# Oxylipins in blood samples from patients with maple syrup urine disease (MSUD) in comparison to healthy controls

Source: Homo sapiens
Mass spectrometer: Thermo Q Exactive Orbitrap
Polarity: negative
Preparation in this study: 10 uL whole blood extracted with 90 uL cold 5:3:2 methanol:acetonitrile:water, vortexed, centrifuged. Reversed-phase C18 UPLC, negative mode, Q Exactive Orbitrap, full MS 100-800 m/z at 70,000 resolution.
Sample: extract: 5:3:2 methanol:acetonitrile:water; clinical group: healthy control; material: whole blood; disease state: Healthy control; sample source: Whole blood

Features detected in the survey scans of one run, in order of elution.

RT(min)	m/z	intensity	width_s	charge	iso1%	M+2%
1.62	254.067	1.2e5	6	-	-	-
1.63	141.066	4.6e5	61	-	-	-
1.63	198.088	3.6e5	56	-	-	-
1.63	151.087	2.5e5	56	-	-	-
1.63	147.055	2.1e5	62	-	-	-
1.63	195.077	1.8e5	60	-	-	-
1.63	226.119	9.1e4	37	-	-	-
1.63	254.115	9.1e4	27	-	-	-
1.63	173.056	8.6e4	21	-	-	-
1.63	140.034	7.4e4	2	-	-	-
1.63	266.151	6.7e4	4	-	-	-
1.63	188.057	6.6e4	5	-	-	-
1.63	210.088	2.0e5	35	-	-	-
1.63	244.120	1.2e5	32	-	-	-
1.63	240.099	1.1e5	31	-	-	-
1.63	238.120	1.0e5	39	-	-	-
1.63	209.093	1.0e5	55	-	-	-
1.63	115.050	6.5e4	2	-	-	-
1.64	132.922	2.1e5	269	-	-	-
1.64	188.856	7.8e4	33	-	-	-
1.64	463.943	7.7e4	5	-	-	-
1.64	123.038	6.7e4	2	-	-	-
1.64	263.151	5.7e4	5	-	-	-
1.64	150.946	5.3e4	3	-	-	-
1.64	154.897	7.4e4	3	-	-	-
1.64	176.056	6.3e4	3	-	-	-
1.64	243.135	6.1e4	6	-	-	-
1.64	132.019	5.9e4	3	-	-	-
1.65	170.056	1.1e5	26	-	-	-
1.65	116.931	5.9e4	6	-	-	-
1.66	119.033	3.3e5	24	-	-	-
1.66	196.108	2.3e5	57	-	-	-
1.66	186.929	1.5e5	81	-	-	-
1.66	153.029	8.2e4	14	-	-	-
1.66	198.885	6.6e4	3	-	-	-
1.66	100.003	6.1e4	4	-	-	-
1.67	301.085	1.6e5	14	-	-	-
1.67	261.914	9.2e4	68	-	-	-
1.67	532.197	7.6e4	5	-	-	-
1.67	216.124	7.5e4	10	-	-	-
